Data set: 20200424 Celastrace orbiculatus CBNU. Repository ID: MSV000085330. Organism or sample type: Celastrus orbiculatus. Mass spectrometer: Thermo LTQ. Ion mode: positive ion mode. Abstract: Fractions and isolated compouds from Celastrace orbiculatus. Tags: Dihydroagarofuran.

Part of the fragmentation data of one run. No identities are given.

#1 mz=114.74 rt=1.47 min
Intense (above 25% of base peak): 96.83 102.27
Moderate (5-25%): 68.88 72.76 82.87 86.91 93.42 94.24 95.81 103.31
Faint (below 5%): 70.71 71.88 73.90 85.93

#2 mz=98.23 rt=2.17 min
Intense (above 25% of base peak): 89.40 98.25
Moderate (5-25%): 88.77

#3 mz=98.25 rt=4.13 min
Intense (above 25% of base peak): 89.39 98.27
Moderate (5-25%): 88.76

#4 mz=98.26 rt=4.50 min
Intense (above 25% of base peak): 89.39 98.27
Moderate (5-25%): 88.77

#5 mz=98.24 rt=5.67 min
Intense (above 25% of base peak): 89.39 98.26
Moderate (5-25%): 88.77

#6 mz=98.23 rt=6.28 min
Intense (above 25% of base peak): 89.39 98.21
Moderate (5-25%): 88.76

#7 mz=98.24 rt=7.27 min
Intense (above 25% of base peak): 89.39 98.29
Moderate (5-25%): 88.76

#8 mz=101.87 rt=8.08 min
Intense (above 25% of base peak): 81.40 90.29
Moderate (5-25%): 99.16

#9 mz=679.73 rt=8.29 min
Intense (above 25% of base peak): 661.65 662.63
Moderate (5-25%): 336.17 435.38 436.41
Faint (below 5%): 209.09 452.46 453.48

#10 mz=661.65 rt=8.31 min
Intense (above 25% of base peak): 326.40 435.53 436.42 452.46 562.56 643.62
Moderate (5-25%): 209.14 210.08 226.09 309.33 336.20 337.24 434.70 453.54 534.78 544.58 561.52 563.59 644.71
Faint (below 5%): 437.39 552.54

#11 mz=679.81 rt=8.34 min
Intense (above 25% of base peak): 661.65 662.60
Moderate (5-25%): 209.10 336.33 435.41 436.40 453.49
Faint (below 5%): 452.48 569.62

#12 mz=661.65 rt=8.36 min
Intense (above 25% of base peak): 336.26 435.56 436.45 452.47 562.54 643.62 644.61
Moderate (5-25%): 209.17 210.06 226.17 309.35 326.27 337.22 418.44 437.52 453.47 561.54 563.64
Faint (below 5%): 227.16 434.56 543.51 544.61

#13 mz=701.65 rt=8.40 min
Intense (above 25% of base peak): 701.63
Moderate (5-25%): 683.62 684.63
Faint (below 5%): 457.50 591.64 592.68 657.67 658.68

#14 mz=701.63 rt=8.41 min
Intense (above 25% of base peak): 701.64
Moderate (5-25%): 683.65 684.62
Faint (below 5%): 457.53 591.63 657.70 658.73

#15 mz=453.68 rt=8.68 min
Intense (above 25% of base peak): 444.63
Moderate (5-25%): 210.09 337.36 340.48 389.95 390.56 445.50
Faint (below 5%): 227.16 380.98 435.46

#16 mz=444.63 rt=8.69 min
Intense (above 25% of base peak): 435.62
Moderate (5-25%): 209.12 210.20 226.20 227.15 331.53 336.27 337.26 381.14 394.83 395.54 436.56
Faint (below 5%): 228.18 434.87

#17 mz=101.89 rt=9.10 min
Intense (above 25% of base peak): 81.34 90.34
Moderate (5-25%): 99.18

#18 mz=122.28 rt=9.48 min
Intense (above 25% of base peak): 101.86
Moderate (5-25%): 110.12 110.80
Faint (below 5%): 80.83

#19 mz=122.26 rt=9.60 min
Intense (above 25% of base peak): 101.89
Moderate (5-25%): 80.85 110.14 110.81
Faint (below 5%): 104.80

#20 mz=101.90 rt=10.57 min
Intense (above 25% of base peak): 81.37 90.30
Moderate (5-25%): 99.14

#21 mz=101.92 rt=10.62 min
Intense (above 25% of base peak): 81.37 90.23
Moderate (5-25%): 99.20

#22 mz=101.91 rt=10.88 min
Intense (above 25% of base peak): 81.37 90.34
Moderate (5-25%): 99.20

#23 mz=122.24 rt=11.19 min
Intense (above 25% of base peak): 101.90
Moderate (5-25%): 80.83 110.17 110.79
Faint (below 5%): 78.85 100.90 104.85

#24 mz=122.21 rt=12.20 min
Intense (above 25% of base peak): 101.88
Moderate (5-25%): 78.85 80.82 104.91 109.58 110.63
Faint (below 5%): 101.01

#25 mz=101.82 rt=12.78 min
Intense (above 25% of base peak): 81.35 90.28
Moderate (5-25%): 99.22
Faint (below 5%): 101.76

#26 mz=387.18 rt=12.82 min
Intense (above 25% of base peak): 126.91 263.14 265.17 281.15 369.30
Moderate (5-25%): 118.96 136.80 144.94 233.06 245.12
Faint (below 5%): 203.02 215.10

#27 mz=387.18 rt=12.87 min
Intense (above 25% of base peak): 263.13 265.07 281.11 369.25
Moderate (5-25%): 118.91 126.88 136.97 144.96 233.08 245.11
Faint (below 5%): 203.00 223.20

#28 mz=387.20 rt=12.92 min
Intense (above 25% of base peak): 263.04 281.14 369.20
Moderate (5-25%): 118.92 126.93 136.96 144.92 233.06 245.04 265.09
Faint (below 5%): 214.91 223.21

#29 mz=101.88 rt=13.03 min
Intense (above 25% of base peak): 81.37 90.32
Moderate (5-25%): 99.12
Faint (below 5%): 101.89

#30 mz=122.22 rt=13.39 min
Intense (above 25% of base peak): 101.92
Moderate (5-25%): 78.83 80.82 104.89 110.04 110.76
Faint (below 5%): 122.08

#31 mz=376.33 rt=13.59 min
Intense (above 25% of base peak): 293.24 302.21 358.29
Moderate (5-25%): 209.01 292.31
Faint (below 5%): 210.16 275.26

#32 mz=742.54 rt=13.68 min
Intense (above 25% of base peak): 657.59 675.46
Moderate (5-25%): 449.42 461.44 639.48
Faint (below 5%): 689.35

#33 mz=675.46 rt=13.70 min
Intense (above 25% of base peak): 639.59 657.59
Moderate (5-25%): 449.34 461.43 515.37 621.52
Faint (below 5%): 265.20 349.26 405.38

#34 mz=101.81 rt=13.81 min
Intense (above 25% of base peak): 81.36 90.30
Moderate (5-25%): 99.17
Faint (below 5%): 101.91

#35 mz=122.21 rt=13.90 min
Intense (above 25% of base peak): 101.89
Moderate (5-25%): 78.82 80.84 104.98 109.90 110.73
Faint (below 5%): 100.89

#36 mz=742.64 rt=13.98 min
Intense (above 25% of base peak): 657.49 675.48
Moderate (5-25%): 449.33 461.36 639.57
Faint (below 5%): 689.52 707.48

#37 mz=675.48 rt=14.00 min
Intense (above 25% of base peak): 639.57 657.51
Moderate (5-25%): 449.37 461.50 515.48 621.62
Faint (below 5%): 265.17 405.42 603.61

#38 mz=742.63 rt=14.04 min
Intense (above 25% of base peak): 657.50 675.48
Moderate (5-25%): 449.37 639.51
Faint (below 5%): 461.37

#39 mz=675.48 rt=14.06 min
Intense (above 25% of base peak): 639.57 657.59
Moderate (5-25%): 405.36 449.28 461.36 515.51 621.52
Faint (below 5%): 265.16 603.53

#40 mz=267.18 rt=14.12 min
Intense (above 25% of base peak): 118.97 249.07
Moderate (5-25%): 112.90 130.95 136.96
Faint (below 5%): 94.89

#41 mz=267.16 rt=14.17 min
Intense (above 25% of base peak): 118.87 249.09
Moderate (5-25%): 112.93 131.00 136.97
Faint (below 5%): 94.78

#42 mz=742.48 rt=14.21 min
Intense (above 25% of base peak): 657.50 675.49
Moderate (5-25%): 449.34 639.51
Faint (below 5%): 461.44 707.39

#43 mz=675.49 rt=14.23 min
Intense (above 25% of base peak): 639.59 657.50
Moderate (5-25%): 265.22 405.38 449.41 461.44 515.41 621.51
Faint (below 5%): 603.55

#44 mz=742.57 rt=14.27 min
Intense (above 25% of base peak): 657.52 675.46
Moderate (5-25%): 449.41 639.60
Faint (below 5%): 461.42 689.53

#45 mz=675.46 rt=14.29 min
Intense (above 25% of base peak): 639.55 657.60
Moderate (5-25%): 405.22 449.33 461.41 515.44 621.62
Faint (below 5%): 265.28 431.47 497.55

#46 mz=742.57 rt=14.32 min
Intense (above 25% of base peak): 657.52 675.49
Moderate (5-25%): 449.42 639.52
Faint (below 5%): 461.46 689.51

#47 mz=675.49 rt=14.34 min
Intense (above 25% of base peak): 639.61 657.53
Moderate (5-25%): 449.44 461.47 515.50 621.66
Faint (below 5%): 265.18 405.36 603.59

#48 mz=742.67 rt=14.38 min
Intense (above 25% of base peak): 657.50 675.52
Moderate (5-25%): 449.37 639.49
Faint (below 5%): 461.37

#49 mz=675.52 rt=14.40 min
Intense (above 25% of base peak): 639.61 657.52
Moderate (5-25%): 449.44 461.43 515.46 621.60
Faint (below 5%): 265.21 405.30

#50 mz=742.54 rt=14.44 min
Intense (above 25% of base peak): 657.51 675.55
Moderate (5-25%): 449.39 639.49
Faint (below 5%): 461.44

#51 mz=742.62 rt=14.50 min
Intense (above 25% of base peak): 657.50 675.48
Moderate (5-25%): 449.39 639.52
Faint (below 5%): 461.41

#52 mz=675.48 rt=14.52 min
Intense (above 25% of base peak): 639.53 657.55
Moderate (5-25%): 449.39 515.47 621.68
Faint (below 5%): 265.25 405.37 461.44 603.50

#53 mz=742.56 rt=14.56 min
Intense (above 25% of base peak): 657.49 675.48
Moderate (5-25%): 449.39 461.47 639.58
Faint (below 5%): 689.38

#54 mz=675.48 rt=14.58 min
Intense (above 25% of base peak): 639.55 657.51
Moderate (5-25%): 265.13 449.43 461.51 515.50 621.66
Faint (below 5%): 405.35

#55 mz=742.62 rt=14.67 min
Intense (above 25% of base peak): 657.49 675.50
Moderate (5-25%): 449.42 639.50
Faint (below 5%): 461.43 621.64 689.48

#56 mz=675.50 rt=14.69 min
Intense (above 25% of base peak): 639.52 657.53
Moderate (5-25%): 265.20 405.38 449.32 461.37 515.46 621.58
Faint (below 5%): 603.57

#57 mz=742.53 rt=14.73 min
Intense (above 25% of base peak): 657.54 675.47
Moderate (5-25%): 449.36 461.50 639.56
Faint (below 5%): 689.59

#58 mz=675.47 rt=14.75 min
Intense (above 25% of base peak): 639.51 657.52
Moderate (5-25%): 449.45 461.47 515.51 621.60
Faint (below 5%): 265.24 405.31

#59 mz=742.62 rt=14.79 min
Intense (above 25% of base peak): 657.49 675.55
Moderate (5-25%): 449.43 461.31 639.51
Faint (below 5%): 689.42

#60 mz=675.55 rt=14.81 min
Intense (above 25% of base peak): 657.57
Moderate (5-25%): 449.42 461.46 515.49 621.55 639.52
Faint (below 5%): 265.21 405.33

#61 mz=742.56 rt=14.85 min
Intense (above 25% of base peak): 657.52 675.47
Moderate (5-25%): 449.38 461.41 639.54

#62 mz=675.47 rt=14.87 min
Intense (above 25% of base peak): 639.53 657.51
Moderate (5-25%): 265.26 449.38 461.44 515.48 621.63
Faint (below 5%): 405.37

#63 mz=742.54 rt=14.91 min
Intense (above 25% of base peak): 657.49 675.48
Moderate (5-25%): 449.38 461.39 639.60
Faint (below 5%): 707.38
